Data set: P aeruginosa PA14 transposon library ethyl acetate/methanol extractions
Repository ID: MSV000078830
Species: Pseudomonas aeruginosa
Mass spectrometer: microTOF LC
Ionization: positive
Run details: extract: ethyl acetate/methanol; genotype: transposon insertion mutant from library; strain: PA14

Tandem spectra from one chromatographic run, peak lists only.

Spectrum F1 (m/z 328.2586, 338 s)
peak_mz|rel. int.
93.0646|5
124.9915|5
129.0430|5
157.0647|6
159.0651|16
172.0764|15
173.0823|7
175.0633|8
184.0791|5
185.0777|6
186.0422|5
188.0735|5
190.0454|8
195.0604|5
201.0344|6
203.0186|9
203.0948|7
209.0841|8
217.0695|9
221.1062|8
227.1022|12
245.1059|24
247.1020|5
263.1096|9
273.1351|22
289.1249|5
326.2449|19
328.2608|100

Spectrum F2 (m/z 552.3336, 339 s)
peak_mz|rel. int.
85.0270|19
153.1274|13
185.0071|17
187.0556|19
201.0043|15
211.1243|23
212.1280|18
237.1434|41
239.1636|15
245.0442|14
245.1061|25
263.0451|26
271.1297|13
281.1303|16
313.0903|14
314.0933|15
317.1288|24
357.1913|62
383.2111|28
385.2115|38
407.2732|56
408.2840|29
409.2920|100
411.1955|18
425.2681|15
437.2125|15
443.2622|16
461.2675|15

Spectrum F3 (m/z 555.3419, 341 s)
peak_mz|rel. int.
124.9843|10
169.0449|19
187.0561|18
197.1221|18
211.1320|72
212.1344|22
227.0985|10
239.1625|30
245.0261|9
255.1216|13
268.1674|9
270.1962|10
271.1925|11
273.1378|18
313.0990|33
315.1331|11
341.1353|12
357.1830|89
358.1850|40
385.2201|34
409.2919|100
410.2958|21
411.3013|10
423.2086|13
437.2313|17
451.2320|10
535.3420|11
553.3429|21

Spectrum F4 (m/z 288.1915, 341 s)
peak_mz|rel. int.
129.0574|5
132.0727|8
136.0505|7
144.0376|6
146.0589|14
147.0672|17
159.0713|9
160.0616|5
161.0478|5
172.0820|5
173.0840|6
174.0574|8
175.0631|92
176.0682|12
180.0744|4
183.0719|7
186.0543|50
187.0583|6
188.0677|42
189.0734|13
200.9168|4
201.0820|7
202.0884|8
203.0910|5
214.0819|8
268.1569|4
270.1899|5
286.1806|100

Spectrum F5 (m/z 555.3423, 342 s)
peak_mz|rel. int.
167.0714|3
169.0498|5
173.0115|4
182.1590|3
203.0204|9
211.1302|55
212.1333|5
221.0296|4
239.1610|12
245.0341|6
270.1839|6
273.1371|5
291.1510|3
295.1715|3
313.0971|7
357.1890|40
358.1921|5
385.2160|16
386.2296|4
407.2910|5
409.2939|68
410.2866|19
425.2549|4
451.2259|3
531.7509|3
553.3318|11
555.3502|100

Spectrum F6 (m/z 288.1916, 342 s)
peak_mz|rel. int.
144.0839|2
146.0600|5
147.0666|4
160.0702|3
161.0438|3
173.0786|2
174.0495|4
175.0628|38
176.0645|4
184.0739|2
186.0538|34
187.0536|2
188.0704|13
189.0786|3
200.0750|3
202.0843|2
203.0912|2
214.0997|3
216.1012|2
230.1239|2
252.1717|2
256.9515|2
270.1899|2
286.1806|42
288.1951|100

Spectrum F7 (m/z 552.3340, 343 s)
peak_mz|rel. int.
85.0286|18
140.1176|8
163.1457|15
171.1359|8
177.0084|8
181.1539|11
185.0117|10
191.0272|10
199.1702|16
203.0206|14
211.1305|36
239.1603|23
240.1479|8
245.1086|9
263.0648|13
273.1317|15
281.1174|8
287.1217|12
305.1308|15
313.1061|15
331.1507|10
357.1875|47
385.2137|18
409.2904|100
451.2423|10
462.2765|8
465.2552|13
550.6317|10

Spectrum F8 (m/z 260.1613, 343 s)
peak_mz|rel. int.
82.9744|4
93.0522|4
104.0454|4
139.0182|4
147.0678|4
161.0519|3
163.0561|4
172.0737|6
175.0595|26
176.0659|7
186.0574|7
187.0622|4
188.0701|14
190.0893|3
191.0837|3
203.0806|3
234.9352|3
258.1509|3
260.1647|100

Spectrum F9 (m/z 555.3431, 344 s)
peak_mz|rel. int.
169.0468|3
173.0163|3
183.0033|3
185.0179|4
187.0523|3
201.0040|3
211.1307|30
212.1285|8
221.0299|3
239.1570|14
245.0266|8
245.1073|4
257.1664|3
273.1408|6
281.1207|4
285.1505|4
289.1145|3
357.1863|44
358.1948|11
385.2192|19
401.2568|3
402.1767|3
409.2920|45
410.2925|14
411.2025|6
412.1995|4
425.2560|4
555.3505|100

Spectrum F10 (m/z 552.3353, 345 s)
peak_mz|rel. int.
85.0267|13
98.9726|20
161.0153|20
185.0353|14
187.0546|19
191.0399|14
196.0726|24
199.1754|14
211.1316|66
237.1158|19
239.1600|37
245.0312|19
253.1041|15
263.0436|26
263.1149|43
273.1393|39
287.1214|22
296.1583|13
305.1375|22
313.0954|19
315.1491|16
339.1444|13
357.1902|100
385.2082|21
407.2747|13
409.2859|80
411.1909|19
443.2663|34

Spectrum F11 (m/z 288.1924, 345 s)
peak_mz|rel. int.
140.0424|2
146.0614|12
147.0643|4
159.0646|4
160.0668|3
162.0567|2
166.0654|2
172.0721|3
173.0788|2
174.0551|6
175.0621|47
176.0654|7
185.0786|3
186.0575|34
187.0586|3
188.0699|17
189.0755|5
197.0867|2
198.0868|3
199.8345|2
200.0842|3
201.0778|4
202.0844|4
214.0886|5
228.0885|2
269.2650|3
286.1797|41
288.1960|100

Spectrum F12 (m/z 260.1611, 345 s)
peak_mz|rel. int.
130.0661|13
146.0508|47
147.0667|38
148.0668|12
159.0603|16
174.0529|10
175.0627|100
176.0712|14
186.0551|26
187.0523|9
188.0681|17
189.0437|7
196.9167|11
200.0778|8
202.0844|10
244.1294|9
258.1534|14

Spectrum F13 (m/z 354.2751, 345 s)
peak_mz|rel. int.
127.1171|2
132.0803|2
146.0725|2
151.0132|2
159.0683|14
160.0668|5
172.0768|22
173.0788|3
183.7802|2
186.0893|9
187.1277|2
189.0365|2
200.1196|4
201.1070|3
207.0530|2
226.1193|3
228.1413|2
242.1560|3
243.1643|2
255.1567|1
273.1242|2
287.1129|1
295.2047|1
320.1550|2
321.0795|2
324.2052|2
352.2568|6
354.2803|100

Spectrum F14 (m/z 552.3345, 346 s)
peak_mz|rel. int.
102.0914|12
134.9973|11
149.1238|11
169.0441|12
181.1587|11
185.0132|15
187.0526|12
187.9866|13
203.0219|14
211.1322|45
221.0966|16
227.2137|11
231.1313|23
239.1671|26
240.1623|12
245.0318|26
287.1133|18
295.1614|11
305.1218|28
318.1286|11
357.1905|98
385.2196|28
386.2290|16
401.7172|13
409.2923|100
410.2838|22
426.2523|12
535.3301|12

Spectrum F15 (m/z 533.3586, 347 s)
peak_mz|rel. int.
71.0469|4
79.0508|5
83.0834|6
97.1002|5
111.0886|6
115.0706|6
121.1021|7
135.1169|36
139.1145|6
153.1268|100
154.1268|6
157.1530|4
163.1484|92
164.1540|6
171.1376|50
172.1405|18
181.1593|73
182.1603|9
199.1688|48

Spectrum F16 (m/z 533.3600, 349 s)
peak_mz|rel. int.
107.0858|5
109.0991|5
135.1164|28
143.1065|4
153.1265|100
154.1313|7
163.1471|54
171.1382|41
181.1569|70
182.1641|5
199.1684|33

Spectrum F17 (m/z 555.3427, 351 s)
peak_mz|rel. int.
85.0276|6
111.0448|6
169.0467|12
185.0133|6
187.0522|12
200.9986|4
203.0213|5
211.1304|75
212.1297|4
229.1488|4
239.1618|13
245.0337|9
263.1103|6
273.1397|12
287.1114|5
305.1334|8
329.1389|4
357.1873|59
358.1890|18
385.2166|15
386.2203|5
409.2926|100
410.2950|24
411.2942|6
426.2518|5
443.2615|7
444.2718|5
553.3382|5

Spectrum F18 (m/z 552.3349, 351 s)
peak_mz|rel. int.
153.1241|19
181.1542|13
189.0103|18
199.1645|12
203.0291|19
211.1309|76
237.1175|15
239.1581|32
245.0295|26
255.1183|13
263.0418|22
264.0608|12
273.1410|27
279.7516|13
287.1168|28
291.1453|19
297.1465|13
305.1246|12
316.1418|15
317.1283|27
329.1361|22
357.1854|94
373.1454|12
383.2487|13
385.2159|27
409.2886|100
425.2578|41
443.2719|30

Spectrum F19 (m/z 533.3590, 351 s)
peak_mz|rel. int.
81.0696|5
83.0831|8
93.0671|4
95.0840|11
97.0702|5
111.1199|6
115.0705|4
135.1163|30
153.1261|100
163.1492|55
164.1470|11
171.1368|42
172.1409|9
181.1594|71
182.1631|8
199.1692|50
200.1732|6

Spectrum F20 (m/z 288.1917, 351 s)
peak_mz|rel. int.
145.0464|3
146.0574|9
147.0644|6
172.0754|8
175.0620|70
176.0682|13
184.0720|4
186.0539|39
187.0556|3
188.0724|20
189.0759|5
202.0901|3
214.0942|3
230.1537|4
242.1516|4
248.9535|3
286.1825|61
288.1959|100

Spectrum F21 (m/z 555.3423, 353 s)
peak_mz|rel. int.
71.0468|14
128.9853|13
187.0523|19
201.0076|11
201.1251|16
205.0948|14
211.1297|81
212.1375|22
239.1706|18
253.1041|12
263.0362|16
268.1613|11
273.1425|12
287.1021|11
302.1668|20
303.2930|12
313.0778|13
329.7954|14
341.1900|12
357.1885|85
358.1911|23
385.2201|43
386.2392|10
409.2950|100
410.2917|19
537.3401|21
552.3788|11
553.3230|17

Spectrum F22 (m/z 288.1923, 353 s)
peak_mz|rel. int.
118.0640|2
119.0704|4
144.0381|2
146.0563|14
147.0691|8
158.0570|8
159.0683|3
162.0539|2
164.1162|2
172.0740|7
174.0580|2
175.0630|40
176.0746|2
177.0680|3
185.0786|2
186.0535|21
187.0555|3
188.0715|15
189.0837|6
190.0851|2
193.0362|2
198.0902|3
199.0603|2
200.0712|6
268.1737|2
270.0082|2
286.1797|45
288.1956|100

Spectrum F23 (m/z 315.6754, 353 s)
peak_mz|rel. int.
146.0571|100
147.0632|34
159.0683|52
175.0612|43
176.0685|21
186.0725|21
188.0649|20
189.0677|29
196.0858|18
198.0992|21
199.0603|26
204.0828|32
212.1097|20
245.0735|25
272.2063|30
286.1848|21
296.3339|23
300.0873|18
303.1982|30
313.1874|23

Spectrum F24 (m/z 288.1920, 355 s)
peak_mz|rel. int.
104.0454|2
107.0643|2
133.0562|2
146.0591|5
147.0670|6
158.0568|1
159.0705|4
172.0738|6
174.0539|2
175.0618|35
176.0670|5
177.0725|2
183.0721|2
186.0557|20
187.0568|6
188.0695|12
189.1014|2
198.0900|2
200.0727|7
201.0796|2
202.0842|9
214.0821|2
230.1143|2
245.1660|2
258.1484|2
270.1859|3
286.1806|29
288.1943|100

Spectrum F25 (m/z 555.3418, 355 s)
peak_mz|rel. int.
71.0467|13
85.0307|12
174.0611|9
182.0644|12
188.0647|10
195.1138|10
211.1328|27
228.1075|15
228.1845|12
233.1118|10
239.1600|19
249.0940|14
286.1831|20
298.2097|12
301.1479|10
329.0894|13
357.1876|33
358.1846|16
369.1619|11
385.2184|22
386.2185|10
409.2864|62
410.2988|16
450.2816|10
537.3453|25
538.3457|56
553.3342|12
555.3450|100

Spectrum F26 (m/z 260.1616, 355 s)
peak_mz|rel. int.
134.0654|4
144.0762|6
146.0569|8
147.0640|5
148.0744|5
158.0568|5
159.0708|12
175.0637|55
176.0648|10
186.0577|5
188.0735|6
189.0889|4
204.1099|6
254.9528|6
258.1556|12
260.1644|100

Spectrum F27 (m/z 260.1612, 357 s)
peak_mz|rel. int.
116.0502|5
130.0588|7
133.0562|4
146.0588|17
147.0648|19
159.0682|21
162.0566|14
172.0713|6
174.0550|7
174.1705|4
175.0612|70
188.0782|7
189.0714|4
199.1231|3
204.1008|6
245.1261|4
258.1506|3
260.1636|100

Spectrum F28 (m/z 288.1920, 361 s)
peak_mz|rel. int.
70.0616|3
104.0520|2
105.0557|2
144.0457|2
146.0601|5
147.0664|2
148.0668|2
159.0709|6
164.0671|2
172.0776|6
174.0526|3
175.0634|34
176.0618|5
177.0849|2
184.0764|3
186.0560|28
187.0569|4
188.0708|17
189.0773|4
198.0951|2
200.0720|9
202.0908|2
214.0822|2
215.0906|2
275.2809|2
277.1242|3
286.1800|36
288.1961|100

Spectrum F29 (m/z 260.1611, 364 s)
peak_mz|rel. int.
104.0453|6
119.0701|6
130.0586|5
146.0519|10
147.0662|20
148.0665|8
159.0663|15
162.0564|5
172.0652|5
175.0612|58
176.0630|8
177.0761|8
186.0833|19
187.0606|7
188.0683|8
189.0711|7
200.0954|9
218.1109|5
252.9413|8
258.1481|12
260.1650|100

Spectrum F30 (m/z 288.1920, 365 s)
peak_mz|rel. int.
130.0658|3
134.0578|3
141.0849|4
146.0591|9
147.0657|7
158.0566|6
159.0646|7
167.0768|3
170.0810|3
172.0735|8
175.0616|39
176.0659|7
177.0760|3
186.0591|26
187.0541|6
188.0745|11
190.0625|2
192.0716|2
198.0897|5
199.0958|3
200.0710|5
202.0839|3
203.0910|6
236.1382|3
245.0958|3
248.1288|3
286.1779|51
288.1949|100

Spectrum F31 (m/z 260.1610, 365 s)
peak_mz|rel. int.
130.0658|21
146.0645|22
147.0710|73
148.0792|9
159.0701|41
162.0486|33
172.0711|13
174.0525|11
175.0622|100
176.0597|18
177.0591|14
179.0579|11
186.0542|34
188.0669|21
189.0886|13
190.0804|11
219.1004|11
235.0620|10
258.1378|14

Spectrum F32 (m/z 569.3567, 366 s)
peak_mz|rel. int.
187.0556|9
192.1776|7
203.0274|6
205.0760|7
211.1263|9
212.0906|6
225.1479|18
226.1571|8
257.1761|6
263.1493|9
270.1815|7
271.2238|9
275.2593|7
286.1804|9
294.1864|7
313.0995|7
332.1138|6
343.1515|6
367.1922|9
371.2183|7
385.2245|37
386.2194|12
404.0442|6
409.2112|7
423.2989|51
424.2001|8
424.3023|14
569.3591|100

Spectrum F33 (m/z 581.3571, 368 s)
peak_mz|rel. int.
106.0773|11
161.0035|17
163.1458|17
185.0178|13
187.0603|34
200.1048|12
203.0187|12
231.1212|13
237.1435|12
239.1611|82
264.0605|13
273.1488|10
291.1337|12
296.1581|12
301.1039|12
309.1538|13
313.0889|14
330.1426|11
330.7915|13
354.2759|11
368.0607|16
385.2164|66
386.2188|13
387.2592|17
435.3039|100
436.3037|30
563.3625|29
564.3677|10

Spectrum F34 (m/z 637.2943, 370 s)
peak_mz|rel. int.
101.0955|9
105.0688|7
141.0777|6
147.1144|16
151.0132|9
161.1279|6
163.0199|13
169.0853|7
203.0460|8
227.0457|8
243.0748|9
257.0540|9
259.1738|6
260.9856|8
277.9314|7
295.1062|11
307.0096|7
311.2870|8
337.0210|77
341.2488|7
393.0788|59
394.0973|7
469.1218|7
525.1786|60
526.1727|10
581.2469|100
582.2553|20
583.2462|20

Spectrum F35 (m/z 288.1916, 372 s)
peak_mz|rel. int.
103.0467|8
130.0661|5
146.0571|8
147.0690|27
158.0730|8
160.0829|8
175.0596|74
176.0714|12
184.0827|6
186.0561|100
187.0553|12
188.0693|15
189.0727|11
190.0808|5
200.0778|12
202.0753|8
212.1097|9
214.0981|5
229.1390|6
240.9231|5
246.1453|9
286.1819|64

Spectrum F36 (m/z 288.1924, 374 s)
peak_mz|rel. int.
104.0521|7
120.0323|10
145.0658|7
146.0608|12
147.0642|17
159.0666|9
172.0741|7
174.0549|21
175.0598|85
176.0668|18
183.0680|8
184.0829|8
186.0538|83
187.0589|24
188.0692|24
189.0755|10
197.2301|8
198.0904|15
200.1051|6
201.0793|20
202.0979|7
203.0826|6
226.1131|10
241.2401|10
242.1121|6
261.2001|5
286.1806|100
286.2929|8

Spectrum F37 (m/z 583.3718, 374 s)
peak_mz|rel. int.
187.0525|23
195.0876|9
197.0780|9
219.1767|8
239.1661|59
246.0956|8
258.1592|9
286.1851|7
301.1707|9
314.2408|8
357.1961|9
367.2057|8
368.3426|8
369.3586|8
385.2307|16
386.2270|25
410.8647|10
411.2137|8
420.3114|8
422.0644|9
428.2283|7
437.3321|70
438.3414|9
439.2864|8
563.3696|9
566.3753|8
581.4070|10
583.3799|100

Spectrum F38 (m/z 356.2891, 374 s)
peak_mz|rel. int.
159.0681|13
172.0741|7
173.0834|6
184.0656|7
256.1761|6
260.1602|5
311.9512|7
317.1628|5
345.2170|5
354.2645|13
356.2917|100

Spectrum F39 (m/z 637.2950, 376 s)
peak_mz|rel. int.
122.1083|6
147.1162|32
149.1237|6
151.0134|13
163.0158|12
185.1395|6
189.1594|16
211.0529|5
227.0503|13
260.9975|6
283.1094|7
295.1112|7
307.0287|6
337.0208|100
342.2626|7
393.0842|47
394.0856|12
413.0512|15
415.0616|6
449.1553|10
469.1106|7
470.1175|5
525.1760|42
526.1954|8
581.2438|99
582.2438|37
583.2502|8
637.3022|29

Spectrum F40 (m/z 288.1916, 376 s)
peak_mz|rel. int.
120.0812|3
130.0663|3
146.0607|3
147.0682|5
148.0670|4
155.0743|3
159.0682|6
160.0750|3
168.0676|3
170.0567|4
173.0874|2
175.0621|34
176.0687|10
178.8027|2
180.0920|4
184.0484|2
186.0557|19
187.0621|3
188.0690|13
189.0805|10
197.1227|2
198.0994|2
199.0918|3
202.0860|7
224.9613|2
286.1807|38
288.1959|100

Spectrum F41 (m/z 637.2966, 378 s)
peak_mz|rel. int.
141.0702|4
147.1154|25
169.0826|4
227.0487|4
239.0492|14
295.1062|5
337.0236|88
351.1639|5
393.0865|57
394.0896|8
469.1187|10
525.1816|53
526.1862|10
581.2412|100
582.2480|35
583.2497|11

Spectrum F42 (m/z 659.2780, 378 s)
peak_mz|rel. int.
262.1275|91
301.0158|76
391.1580|94
395.1011|65
397.0293|74
412.2224|100
469.1553|59
485.1248|56
527.2053|79
612.3970|82
638.2816|71

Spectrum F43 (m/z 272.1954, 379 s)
peak_mz|rel. int.
115.0569|4
151.1152|7
156.0840|6
159.0687|28
160.0750|4
168.0841|4
170.0566|3
172.0781|8
173.0706|5
175.0664|10
184.0741|18
185.0768|7
186.0871|4
191.9662|4
198.0904|5
214.1198|4
221.0680|5
237.1195|6
270.1864|16
270.3227|5
272.1983|100

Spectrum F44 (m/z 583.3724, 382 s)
peak_mz|rel. int.
133.0858|5
184.0656|6
197.0421|6
205.0401|8
211.1362|6
239.1624|75
240.1620|8
258.1795|5
266.1573|6
267.1928|6
286.1777|13
297.2015|10
298.2090|6
301.2148|7
341.1195|5
358.1983|11
368.3668|5
385.2221|100
386.2279|9
435.8195|7
437.2088|9
437.3211|87
438.3284|28
439.3129|5
471.2976|5
511.1856|6
519.8546|6
581.2977|5

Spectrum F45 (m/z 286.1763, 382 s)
peak_mz|rel. int.
119.0704|4
145.0575|7
146.0617|10
147.0650|9
155.0583|6
156.0839|6
159.0683|12
162.0487|6
171.0722|6
174.0614|5
175.0615|68
184.0742|7
185.0818|10
186.0545|71
187.0497|5
188.0755|12
189.0716|5
198.0940|5
200.0727|11
203.0916|4
226.1290|5
229.1584|6
231.1602|5
234.0182|5
260.9832|5
270.1808|5
284.2080|11
286.1779|100

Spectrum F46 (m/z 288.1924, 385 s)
peak_mz|rel. int.
130.0589|5
145.0497|2
146.0602|9
147.0729|2
148.0824|3
153.0645|4
159.0662|6
162.0537|4
172.0693|2
174.0493|3
175.0639|40
176.0665|3
184.0655|3
186.0568|24
187.0611|4
188.0712|8
189.0737|5
198.0902|3
202.0883|2
203.0967|2
210.0815|2
223.9679|3
226.1492|2
258.1794|3
272.2118|2
286.1803|38
286.3381|3
288.1965|100

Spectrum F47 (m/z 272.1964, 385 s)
peak_mz|rel. int.
156.0759|16
159.0667|66
169.0853|13
172.0824|18
173.0826|21
175.0804|18
176.0686|20
184.0743|68
184.1779|18
185.0816|34
186.0854|14
188.0650|15
201.1070|24
204.0646|18
223.1197|33
264.1643|11
270.1828|100

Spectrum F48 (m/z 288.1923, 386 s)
peak_mz|rel. int.
129.0647|3
146.0518|9
147.0715|7
158.0618|4
159.0657|14
160.0666|8
168.0754|3
170.0895|3
172.0716|4
174.0692|3
175.0617|64
176.0666|6
183.0635|5
186.0581|32
187.0553|5
188.0650|13
189.0665|5
198.0932|6
201.0796|4
202.0839|6
204.1008|3
214.1043|4
228.1364|3
235.1307|3
240.1419|4
285.1394|3
286.1796|58
288.1963|100

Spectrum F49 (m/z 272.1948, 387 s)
peak_mz|rel. int.
144.0686|7
156.0757|11
159.0695|39
172.0766|10
173.0954|4
175.0549|9
176.0683|5
184.0750|19
185.0977|8
186.0844|14
258.0357|6
270.1853|35
270.3221|4
272.1984|100

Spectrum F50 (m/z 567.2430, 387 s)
peak_mz|rel. int.
95.0799|10
97.0604|11
111.0715|13
153.1304|9
202.0932|8
215.0624|8
219.1101|9
223.1765|8
266.0672|10
270.2593|11
272.1698|11
282.1336|9
283.1088|8
287.1125|7
289.0491|7
289.3092|7
294.0592|100
295.0663|27
296.2077|8
297.1460|7
312.2546|7
331.2088|12
381.0872|6
396.2922|8
402.9435|5
405.3783|6
438.1106|9

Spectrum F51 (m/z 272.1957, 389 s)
peak_mz|rel. int.
146.0569|4
159.0665|25
160.0585|6
170.0563|6
172.0731|13
173.0786|6
174.0611|5
175.0679|3
184.0714|20
185.0854|8
186.0679|3
188.0678|5
214.0821|6
215.1092|7
229.9693|5
270.1852|38
272.1983|100
